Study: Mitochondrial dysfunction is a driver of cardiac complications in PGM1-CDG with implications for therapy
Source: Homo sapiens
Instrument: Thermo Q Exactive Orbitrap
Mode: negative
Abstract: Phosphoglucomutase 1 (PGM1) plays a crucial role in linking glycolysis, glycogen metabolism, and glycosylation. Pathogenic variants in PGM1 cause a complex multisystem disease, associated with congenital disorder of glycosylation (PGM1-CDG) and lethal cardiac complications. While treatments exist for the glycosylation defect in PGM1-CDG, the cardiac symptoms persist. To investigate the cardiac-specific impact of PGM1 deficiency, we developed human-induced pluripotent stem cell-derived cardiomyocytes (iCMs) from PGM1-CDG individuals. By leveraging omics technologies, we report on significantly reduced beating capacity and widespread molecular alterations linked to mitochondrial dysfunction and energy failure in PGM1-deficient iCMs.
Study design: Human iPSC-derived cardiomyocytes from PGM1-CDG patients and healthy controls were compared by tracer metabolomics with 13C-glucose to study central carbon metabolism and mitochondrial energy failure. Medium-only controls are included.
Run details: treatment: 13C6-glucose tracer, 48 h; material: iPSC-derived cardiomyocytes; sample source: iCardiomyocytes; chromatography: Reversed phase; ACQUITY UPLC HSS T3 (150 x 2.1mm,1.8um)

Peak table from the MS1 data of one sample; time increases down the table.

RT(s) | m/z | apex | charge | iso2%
1669 | 409.343 | 1.0e7 | 1 | -
1669 | 373.270 | 6.8e5 | - | -
1669 | 239.165 | 5.6e5 | - | -
1671 | 332.186 | 1.3e6 | - | -
1671 | 313.213 | 9.6e5 | - | -
1672 | 295.239 | 9.8e5 | - | -
1672 | 238.258 | 7.1e5 | - | -
1672 | 307.202 | 6.5e5 | - | -
1672 | 294.218 | 6.1e5 | - | -
1673 | 309.218 | 6.6e5 | - | -
1673 | 426.322 | 5.4e5 | - | -
1673 | 288.218 | 7.0e5 | - | -
1676 | 445.200 | 6.6e5 | - | -
1676 | 366.265 | 5.3e5 | - | -
1676 | 335.270 | 8.6e5 | 1 | -
1677 | 427.318 | 7.9e5 | - | -
1677 | 498.355 | 9.4e5 | 1 | -
1677 | 484.413 | 8.2e5 | - | -
1678 | 395.292 | 3.1e6 | 1 | -
1679 | 294.244 | 7.2e5 | - | -
1679 | 437.302 | 1.1e6 | - | -
1680 | 130.944 | 1.5e7 | - | -
1680 | 397.271 | 8.2e5 | - | -
1681 | 308.223 | 2.7e6 | 1 | -
1681 | 190.259 | 1.3e6 | - | -
1681 | 383.328 | 8.8e5 | - | -
1681 | 360.239 | 7.8e5 | - | -
1682 | 103.040 | 5.8e6 | 1 | -
1682 | 343.260 | 4.9e6 | 1 | -
1683 | 428.313 | 8.7e5 | - | -
1683 | 323.234 | 3.6e6 | 1 | 9
1683 | 283.239 | 3.0e6 | 1 | -
1683 | 383.255 | 2.3e6 | 1 | -
1683 | 396.276 | 1.6e6 | 1 | -
1683 | 382.260 | 8.3e5 | - | -
1684 | 359.254 | 2.3e6 | - | -
1684 | 357.239 | 1.6e6 | 1 | -
1684 | 259.181 | 8.8e5 | - | -
1684 | 302.233 | 5.6e5 | - | -
1684 | 305.176 | 5.0e5 | - | -
1685 | 75.009 | 3.3e6 | - | -
1685 | 117.020 | 1.7e6 | - | -
1686 | 263.213 | 6.0e6 | 1 | -
1686 | 355.260 | 2.6e6 | 1 | -
1686 | 353.280 | 1.9e6 | 1 | -
1686 | 249.150 | 1.7e6 | 1 | -
1686 | 479.313 | 1.1e6 | 1 | -
1686 | 412.318 | 4.7e5 | - | -
1687 | 338.233 | 7.9e6 | 1 | -
1687 | 171.139 | 5.1e6 | - | -
1687 | 413.302 | 2.7e6 | 1 | -
1687 | 320.223 | 1.5e6 | 1 | -
1687 | 262.181 | 1.1e6 | - | -
1687 | 194.155 | 5.2e5 | - | -
1688 | 311.270 | 1.0e6 | - | -
1688 | 317.200 | 7.8e5 | - | -
1688 | 142.124 | 1.4e7 | - | -
1688 | 281.223 | 1.2e7 | 1 | -
1688 | 341.244 | 1.2e7 | 1 | -
1688 | 207.150 | 6.5e5 | - | -
1689 | 250.181 | 1.0e6 | - | -
1689 | 327.229 | 6.5e5 | - | -
1689 | 244.192 | 5.4e5 | - | -
1690 | 252.197 | 5.5e6 | 1 | -
1690 | 330.228 | 3.4e6 | 1 | -
1690 | 383.291 | 5.6e5 | - | -
1690 | 172.143 | 5.2e5 | - | -
1691 | 329.216 | 1.5e6 | - | -
1691 | 583.434 | 7.3e5 | - | -
1691 | 140.080 | 7.0e5 | - | -
1691 | 398.255 | 6.6e5 | - | -
1691 | 437.339 | 4.8e5 | - | -
1691 | 318.184 | 6.5e6 | 1 | 30
1691 | 299.234 | 6.0e6 | - | -
1691 | 509.361 | 5.3e6 | 1 | 4
1691 | 565.423 | 2.5e6 | 1 | -
1691 | 384.239 | 1.0e6 | 1 | -
1691 | 386.254 | 9.2e5 | - | -
1691 | 111.082 | 8.6e5 | - | -
1691 | 456.308 | 5.2e5 | - | -
1692 | 248.166 | 1.4e7 | 1 | -
1692 | 370.223 | 1.9e6 | 1 | -
1692 | 283.204 | 6.3e5 | - | -
1692 | 442.318 | 5.0e5 | - | -
1692 | 531.381 | 4.7e5 | - | -
1692 | 325.213 | 4.4e5 | - | -
1692 | 139.077 | 8.9e6 | - | -
1692 | 328.212 | 8.3e6 | - | -
1692 | 183.139 | 1.9e6 | 1 | -
1692 | 268.228 | 1.5e6 | 1 | -
1692 | 495.345 | 4.7e5 | - | -
1693 | 328.249 | 8.6e6 | 1 | -
1693 | 300.237 | 1.0e6 | - | -
1693 | 126.093 | 8.8e5 | - | -
1694 | 692.522 | 8.9e5 | 1 | -
1694 | 400.270 | 5.2e5 | - | -
1694 | 417.276 | 5.5e5 | - | -
1694 | 315.228 | 4.9e5 | - | -
1695 | 409.307 | 1.0e7 | 1 | 3
1695 | 325.249 | 5.1e6 | 1 | -
1695 | 324.218 | 3.4e6 | 1 | -
1695 | 265.228 | 2.0e6 | 1 | -
1695 | 567.439 | 6.5e5 | - | -
1695 | 439.318 | 6.4e5 | - | -
1695 | 282.214 | 5.5e5 | - | -
1695 | 405.261 | 5.0e5 | - | -
1696 | 75.009 | 3.9e6 | - | -
1696 | 89.025 | 3.3e6 | - | -
1696 | 117.019 | 1.3e6 | - | -
1696 | 372.239 | 1.1e6 | - | -
1696 | 145.051 | 4.6e5 | - | -
1698 | 130.944 | 1.7e7 | - | -
1698 | 345.247 | 4.1e6 | 1 | -
1698 | 252.161 | 2.0e6 | 1 | -
1698 | 320.199 | 1.6e6 | - | -
1698 | 368.244 | 1.2e6 | - | -
1698 | 511.376 | 9.4e5 | 1 | -
1698 | 428.285 | 6.5e5 | - | -
1698 | 322.196 | 5.0e5 | - | -
1699 | 328.224 | 1.4e6 | - | -
1699 | 309.254 | 7.4e5 | - | -
1699 | 429.334 | 4.6e5 | - | -
1699 | 337.286 | 4.0e6 | 1 | -
1699 | 311.242 | 5.5e5 | - | -
1700 | 220.134 | 1.7e6 | 1 | -
1701 | 264.197 | 6.0e6 | 1 | -
1701 | 310.238 | 3.1e6 | - | -
1701 | 344.235 | 5.8e5 | - | -
1702 | 358.259 | 4.6e6 | 1 | -
1702 | 309.207 | 2.0e6 | - | -
1702 | 294.207 | 1.4e6 | - | -
1702 | 361.270 | 6.7e5 | - | -
1702 | 287.234 | 5.4e5 | - | -
1702 | 313.078 | 5.3e5 | - | -
1703 | 427.282 | 2.5e6 | - | -
1703 | 285.207 | 2.4e6 | 1 | -
1703 | 463.318 | 1.8e6 | 1 | -
1704 | 130.944 | 1.5e7 | - | -
1704 | 371.328 | 4.9e6 | 1 | -
1705 | 332.223 | 1.3e6 | 1 | -
1706 | 392.364 | 8.6e5 | - | -
1706 | 452.386 | 7.2e5 | - | -
1706 | 359.083 | 4.7e5 | - | -
1707 | 169.018 | 1.2e6 | - | -
1707 | 419.105 | 7.9e5 | - | -
1707 | 270.207 | 1.7e6 | 1 | -
1707 | 254.213 | 1.1e6 | - | -
1708 | 314.233 | 4.2e6 | 1 | -
1708 | 407.292 | 1.6e6 | 1 | -
1709 | 425.302 | 4.1e6 | 1 | -
1709 | 128.108 | 2.1e6 | - | -
1709 | 387.242 | 4.5e5 | - | -
1710 | 351.265 | 1.6e7 | 1 | 2
1710 | 269.212 | 1.5e6 | 1 | -
1710 | 222.150 | 1.2e6 | - | -
1711 | 393.348 | 5.4e6 | 1 | -
1711 | 355.296 | 6.0e5 | - | -
1711 | 326.221 | 5.1e5 | - | -
1711 | 349.285 | 6.9e5 | - | -
1712 | 453.370 | 9.5e6 | 1 | 4
1712 | 439.354 | 5.4e5 | - | -
1712 | 435.323 | 4.7e5 | - | -
1713 | 257.212 | 6.5e5 | - | -
1714 | 312.218 | 2.7e6 | 1 | -
1714 | 393.275 | 2.0e6 | 1 | -
1714 | 354.264 | 1.8e6 | 1 | -
1714 | 467.313 | 5.5e5 | - | -
1714 | 130.944 | 1.7e7 | - | -
1714 | 266.212 | 1.7e7 | 1 | -
1714 | 302.189 | 2.0e6 | 1 | 27
1714 | 533.433 | 1.0e6 | 1 | -
1714 | 429.326 | 8.4e5 | 1 | -
1715 | 423.286 | 1.5e6 | 1 | -
1716 | 363.265 | 1.4e6 | 1 | -
1717 | 185.155 | 2.4e6 | 1 | -
1717 | 362.197 | 9.3e5 | - | -
1717 | 288.218 | 4.6e5 | - | -
1717 | 233.155 | 4.7e6 | 1 | -
1717 | 451.318 | 1.0e6 | - | -
1717 | 412.290 | 6.6e5 | - | -
1718 | 346.202 | 3.3e6 | 1 | -
1718 | 370.279 | 8.5e5 | - | -
1719 | 130.944 | 1.6e7 | - | -
1719 | 411.286 | 2.6e6 | - | -
1719 | 370.260 | 1.7e6 | - | -
1719 | 309.254 | 1.0e6 | - | -
1719 | 406.224 | 4.6e5 | - | -
1720 | 369.276 | 4.2e6 | - | -
1720 | 477.334 | 1.7e6 | 1 | -
1720 | 464.302 | 1.2e6 | 1 | -
1721 | 350.233 | 1.6e6 | 1 | -
1721 | 378.265 | 5.1e5 | - | -
1721 | 342.228 | 1.2e7 | 1 | 2
1721 | 493.365 | 1.0e6 | 1 | -
1722 | 401.302 | 1.1e6 | 1 | -
1722 | 302.233 | 9.9e5 | - | -
1723 | 423.323 | 1.0e6 | 1 | -
1724 | 398.291 | 1.3e6 | - | -
1724 | 371.255 | 1.2e6 | 1 | -
1724 | 295.239 | 9.0e5 | - | -
1724 | 322.238 | 8.8e5 | - | -
1724 | 323.234 | 7.9e5 | - | -
1725 | 234.186 | 1.8e6 | 1 | -
1726 | 299.234 | 2.2e6 | - | -
1726 | 384.275 | 1.3e6 | 1 | -
1726 | 457.329 | 6.2e5 | - | -
1726 | 408.276 | 4.5e5 | - | -
1728 | 415.318 | 1.7e6 | 1 | -
1728 | 279.196 | 7.9e5 | - | -
1729 | 352.249 | 2.8e6 | 1 | -
1729 | 262.181 | 1.1e6 | - | -
1729 | 130.944 | 1.5e7 | - | -
1729 | 269.212 | 7.7e5 | - | -
1729 | 379.260 | 6.8e5 | - | -
1729 | 278.212 | 4.6e5 | - | -
1730 | 444.308 | 2.0e6 | - | -
1730 | 346.259 | 1.4e6 | 1 | -
1730 | 396.276 | 1.3e6 | - | -
1730 | 399.286 | 4.2e6 | 1 | -
1730 | 480.345 | 6.1e5 | - | -
1732 | 384.286 | 9.7e5 | - | -
1732 | 247.170 | 7.3e5 | - | -
1732 | 206.287 | 5.8e5 | - | -
1733 | 297.153 | 1.2e7 | 1 | 5
1733 | 296.223 | 1.2e6 | 1 | -
1733 | 298.238 | 4.8e5 | - | -
1734 | 357.275 | 2.7e6 | 1 | -
1734 | 419.291 | 1.2e6 | 1 | -
1734 | 254.249 | 5.2e5 | - | -
1734 | 311.223 | 2.0e6 | 1 | -
1735 | 336.302 | 5.1e5 | - | -
1736 | 339.265 | 6.2e5 | - | -
1737 | 401.338 | 1.3e6 | - | -
1737 | 130.944 | 1.4e7 | - | -
1737 | 197.155 | 1.4e6 | 1 | -
1737 | 364.249 | 4.4e5 | - | -
1739 | 340.249 | 8.0e5 | 1 | -
1740 | 392.244 | 6.5e5 | - | -
1740 | 400.307 | 6.0e5 | - | -
1740 | 206.155 | 7.0e5 | - | -
1740 | 343.296 | 7.0e5 | - | -
1742 | 466.366 | 7.2e5 | - | -
1743 | 405.276 | 4.9e5 | - | -
1744 | 437.339 | 2.9e6 | 1 | -
1744 | 359.254 | 1.8e6 | 1 | -
1744 | 477.298 | 4.6e5 | - | -
1745 | 309.174 | 3.1e6 | 1 | -
1745 | 339.301 | 8.1e5 | - | -
1745 | 263.165 | 6.4e5 | - | -
1745 | 318.207 | 5.5e5 | - | -
1745 | 130.944 | 1.3e7 | - | -
1747 | 393.348 | 2.8e6 | 1 | -
1747 | 441.297 | 1.5e6 | - | -
1747 | 362.269 | 6.1e5 | - | -
1747 | 295.228 | 2.1e6 | 1 | -
1747 | 221.155 | 6.4e5 | - | -
1747 | 308.223 | 5.7e5 | - | -
1748 | 465.334 | 3.0e6 | 1 | -
1748 | 475.318 | 5.8e5 | - | -
1748 | 433.307 | 2.2e6 | 1 | 11
1748 | 336.254 | 1.4e6 | - | -
1748 | 493.329 | 6.2e5 | - | -
1748 | 367.296 | 5.7e5 | - | -
1749 | 279.163 | 4.4e5 | - | -
1750 | 425.302 | 1.4e7 | 1 | 3
1750 | 477.334 | 1.5e6 | - | -
1750 | 434.303 | 9.6e5 | 1 | -
1750 | 453.297 | 7.7e5 | 1 | -
1751 | 271.228 | 3.9e6 | 1 | -
1751 | 323.234 | 1.4e6 | 1 | -
1751 | 338.270 | 7.3e5 | - | -
1751 | 592.434 | 5.8e5 | - | -
1752 | 401.258 | 1.2e6 | 1 | 34
1752 | 130.944 | 1.4e7 | - | -
1754 | 399.287 | 2.2e6 | 1 | -
1754 | 185.155 | 1.9e6 | 1 | -
1755 | 409.344 | 8.9e5 | 1 | -
1755 | 479.386 | 7.7e5 | 1 | -
1755 | 234.114 | 5.0e5 | - | -
1755 | 268.228 | 6.4e6 | 1 | -
1756 | 130.944 | 1.7e7 | - | -
1756 | 284.223 | 3.3e6 | - | -
1756 | 330.228 | 1.2e6 | 1 | -
1756 | 258.207 | 6.7e5 | - | -
1756 | 304.205 | 5.7e5 | - | -
1758 | 427.282 | 4.6e6 | 1 | -
1758 | 312.172 | 4.2e6 | - | -
1758 | 367.260 | 3.2e6 | 1 | -
1758 | 385.307 | 3.2e6 | 1 | -
1758 | 447.323 | 2.1e6 | 1 | -
1758 | 353.200 | 1.8e6 | 1 | -
1758 | 424.343 | 9.1e5 | 1 | -
1758 | 403.237 | 4.6e5 | - | -
1758 | 252.161 | 2.4e6 | 1 | -
1758 | 325.286 | 1.7e6 | 1 | -
1760 | 320.307 | 2.1e6 | 1 | -
1760 | 380.328 | 1.0e6 | 1 | -
1761 | 365.281 | 6.3e6 | 1 | -
1761 | 412.270 | 2.4e6 | 1 | -
1761 | 347.270 | 1.2e6 | 1 | -
1762 | 415.318 | 1.2e6 | 1 | -
1762 | 309.255 | 5.5e5 | - | -
1762 | 293.187 | 5.8e5 | - | -
1762 | 393.312 | 5.2e5 | - | -
1763 | 368.244 | 9.3e5 | 1 | -
1763 | 285.226 | 5.2e5 | - | -
1763 | 180.176 | 5.0e5 | - | -
1763 | 371.291 | 1.2e7 | 1 | -
1764 | 441.334 | 7.1e5 | - | -
1764 | 334.238 | 2.7e6 | 1 | -
1764 | 464.302 | 6.8e5 | - | -
1765 | 397.227 | 8.4e5 | - | -
1765 | 354.312 | 5.5e5 | - | -
1766 | 386.291 | 4.0e6 | 1 | -
1766 | 130.944 | 1.3e7 | - | -
1766 | 369.276 | 4.6e6 | - | -
1766 | 429.297 | 1.1e6 | - | -
1766 | 363.265 | 7.4e5 | - | -
1766 | 414.334 | 6.5e5 | - | -
1767 | 184.134 | 5.3e5 | - | -
1767 | 183.139 | 4.6e5 | - | -
1768 | 370.279 | 9.7e5 | - | -
1769 | 385.343 | 4.6e5 | - | -
1769 | 348.254 | 4.5e5 | - | -
1769 | 313.238 | 8.8e5 | - | -
1769 | 578.491 | 6.3e5 | 1 | -
1769 | 332.244 | 5.5e5 | - | -
1769 | 269.223 | 5.0e5 | - | -
1770 | 357.275 | 5.6e6 | 1 | -
1770 | 361.270 | 5.7e5 | - | -
1770 | 364.270 | 4.9e5 | - | -
1770 | 402.276 | 4.5e5 | - | -
1770 | 223.170 | 8.4e5 | - | -
1770 | 156.140 | 4.5e5 | - | -
1771 | 141.017 | 1.0e7 | - | -
1771 | 353.280 | 2.6e6 | 1 | -
1771 | 382.260 | 8.2e5 | - | -
1771 | 421.227 | 6.5e5 | - | -
1771 | 297.254 | 5.8e5 | - | -
1771 | 491.350 | 5.1e5 | - | -
1771 | 226.145 | 1.5e7 | - | -
1771 | 222.315 | 2.9e6 | - | -
1772 | 337.286 | 1.7e6 | 1 | -
1773 | 536.408 | 8.4e5 | 1 | -
1773 | 619.290 | 5.2e5 | 1 | -
1773 | 397.307 | 1.4e6 | 1 | -
1773 | 430.329 | 1.2e6 | - | -
1774 | 341.127 | 2.5e6 | 1 | -
1774 | 366.265 | 1.5e6 | 1 | -
1774 | 377.317 | 5.5e5 | - | -
1774 | 281.106 | 5.3e5 | - | -
1774 | 221.308 | 4.7e6 | - | -
1774 | 451.354 | 9.6e5 | 1 | -
1775 | 449.302 | 2.0e6 | 1 | -
1775 | 529.303 | 1.9e6 | 1 | -
1775 | 222.315 | 1.7e7 | 1 | -
1775 | 130.944 | 1.2e7 | - | -
1775 | 250.145 | 2.3e6 | 1 | -
1775 | 415.354 | 1.0e6 | 1 | -
1776 | 221.309 | 4.9e6 | - | -
1776 | 293.179 | 2.4e6 | 1 | -
1776 | 359.255 | 1.1e6 | 1 | -
1777 | 220.302 | 1.1e6 | - | -
1777 | 336.218 | 5.2e5 | - | -
1778 | 430.365 | 5.4e6 | 1 | -
1778 | 370.344 | 1.3e6 | 1 | -
1778 | 270.207 | 1.0e6 | - | -
1778 | 262.181 | 7.9e5 | - | -
1778 | 466.366 | 5.4e5 | - | -
1779 | 295.202 | 1.4e6 | 1 | -
1780 | 489.334 | 4.4e5 | - | -
1781 | 100.934 | 5.6e6 | - | -
1781 | 199.171 | 3.1e6 | - | -
1781 | 297.243 | 3.0e6 | 1 | -
1781 | 421.307 | 1.3e6 | 1 | -
1781 | 352.249 | 1.6e6 | 1 | -
1782 | 116.929 | 4.8e6 | - | -
1782 | 324.254 | 1.0e6 | - | -
1782 | 327.180 | 7.4e5 | - | -
1782 | 130.944 | 1.3e7 | - | -
1782 | 158.119 | 6.6e6 | - | -
1783 | 325.184 | 1.6e7 | - | -
1783 | 362.254 | 3.4e6 | 1 | -
1783 | 542.455 | 5.6e5 | - | -
1784 | 205.160 | 7.1e6 | 1 | -
1784 | 439.318 | 1.4e6 | 1 | -
1784 | 165.041 | 7.0e5 | - | -
1784 | 269.187 | 6.4e5 | - | -
1785 | 346.249 | 1.8e6 | 1 | -
1786 | 130.944 | 1.3e7 | - | -
1786 | 326.187 | 3.1e6 | - | -
1786 | 379.296 | 1.1e6 | 1 | -
1786 | 428.313 | 1.1e6 | 1 | -
1787 | 498.355 | 5.0e5 | - | -
1788 | 192.139 | 9.2e5 | - | -
1788 | 380.280 | 6.0e6 | 1 | -
1788 | 320.259 | 6.8e5 | - | -
1789 | 116.929 | 4.5e6 | - | -
1789 | 421.380 | 2.3e6 | - | -
1789 | 332.223 | 5.3e5 | - | -
